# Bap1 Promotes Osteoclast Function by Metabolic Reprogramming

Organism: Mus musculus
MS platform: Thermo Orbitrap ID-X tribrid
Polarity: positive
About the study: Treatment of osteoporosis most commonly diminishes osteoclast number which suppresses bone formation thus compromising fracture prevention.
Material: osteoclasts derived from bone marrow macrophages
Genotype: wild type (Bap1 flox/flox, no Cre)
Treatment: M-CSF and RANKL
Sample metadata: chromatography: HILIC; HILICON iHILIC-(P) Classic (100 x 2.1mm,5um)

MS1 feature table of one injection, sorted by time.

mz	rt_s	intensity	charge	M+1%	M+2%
202.217	267	3.0e4	-	-	-
591.814	267	2.8e4	-	-	-
194.102	267	2.5e4	-	-	-
457.112	267	2.2e4	-	-	-
450.258	267	2.0e4	-	-	-
417.246	267	2.0e4	-	-	-
860.454	267	1.9e4	-	-	-
501.340	267	1.8e4	-	-	-
194.118	267	1.7e4	-	-	-
488.308	267	1.6e4	-	-	-
174.077	267	1.6e4	-	-	-
517.335	267	1.5e4	-	-	-
332.091	267	1.5e4	-	-	-
549.315	267	1.4e4	-	-	-
111.080	267	1.4e4	-	-	-
169.086	267	1.1e4	-	-	-
257.150	267	1.1e4	-	-	-
141.066	267	1.0e4	-	-	-
626.362	267	1.0e4	-	-	-
208.127	267	9.0e3	-	-	-
338.342	267	8.9e3	-	-	-
98.071	269	1.6e5	-	-	-
176.093	269	7.9e4	-	-	-
204.134	269	6.4e4	-	-	-
430.157	269	4.4e4	-	-	-
127.073	269	3.9e4	-	-	-
485.251	269	3.5e4	1	27	-
297.657	269	2.6e4	2	52	-
305.146	269	2.1e4	-	-	-
120.102	269	1.7e4	-	-	-
461.317	269	1.5e4	-	-	-
134.081	269	1.4e4	-	-	-
127.087	269	1.0e4	-	-	-
385.245	271	9.8e4	-	-	-
306.049	271	7.8e4	-	-	-
194.085	271	6.6e4	-	-	-
487.287	271	6.0e4	-	-	-
148.097	271	5.1e4	-	-	-
197.176	271	4.9e4	-	-	-
164.057	271	4.7e4	-	-	-
109.076	271	4.5e4	-	-	-
373.118	271	4.5e4	-	-	-
403.255	271	3.5e4	-	-	-
306.695	271	3.5e4	-	-	-
183.043	271	3.4e4	-	-	-
678.877	271	3.1e4	2	47	-
318.166	271	3.0e4	-	-	-
141.999	271	2.8e4	-	-	-
371.102	271	2.7e4	-	-	-
488.319	271	2.6e4	-	-	-
457.245	271	2.6e4	-	-	-
539.283	271	2.6e4	-	-	-
301.071	271	2.5e4	-	-	-
100.112	271	2.3e4	-	-	-
485.266	271	2.2e4	-	-	-
172.116	271	2.1e4	-	-	-
318.081	271	2.0e4	-	-	-
464.286	271	1.9e4	-	-	-
867.981	271	1.9e4	2	62	-
405.228	271	1.6e4	-	-	-
84.081	271	1.5e4	-	-	-
354.079	271	1.5e4	-	-	-
244.191	271	1.3e4	-	-	-
382.243	271	1.0e4	-	-	-
198.089	272	1.4e5	-	-	-
133.061	272	6.6e4	-	-	-
359.240	272	5.8e4	-	-	-
186.124	272	5.6e4	-	-	-
288.192	272	5.2e4	-	-	-
159.113	272	4.5e4	-	-	-
577.812	272	4.3e4	2	77	-
193.082	272	3.6e4	-	-	-
286.105	272	2.9e4	-	-	-
142.086	272	2.3e4	-	-	-
612.383	272	2.0e4	-	-	-
114.055	272	1.5e4	-	-	-
110.060	272	1.3e4	-	-	-
248.061	274	4.8e4	-	-	-
173.021	274	4.6e4	-	-	-
132.066	274	3.4e4	-	-	-
541.346	274	3.3e4	-	-	-
270.120	274	3.2e4	-	-	-
234.108	274	2.6e4	-	-	-
632.377	274	1.6e4	-	-	-
422.159	274	1.5e4	-	-	-
200.237	274	1.5e4	-	-	-
241.204	274	1.3e4	-	-	-
431.214	274	1.3e4	-	-	-
214.099	274	1.1e4	-	-	-
102.129	274	9.6e3	-	-	-
518.298	274	9.2e3	-	-	-
154.123	274	9.0e3	-	-	-
137.071	274	8.3e3	-	-	-
714.396	276	1.5e5	2	85	-
707.388	276	5.6e4	2	72	-
416.250	276	5.3e4	-	-	-
364.137	276	5.0e4	-	-	-
269.040	276	4.9e4	-	-	-
402.271	276	3.7e4	-	-	-
424.254	276	3.2e4	-	-	-
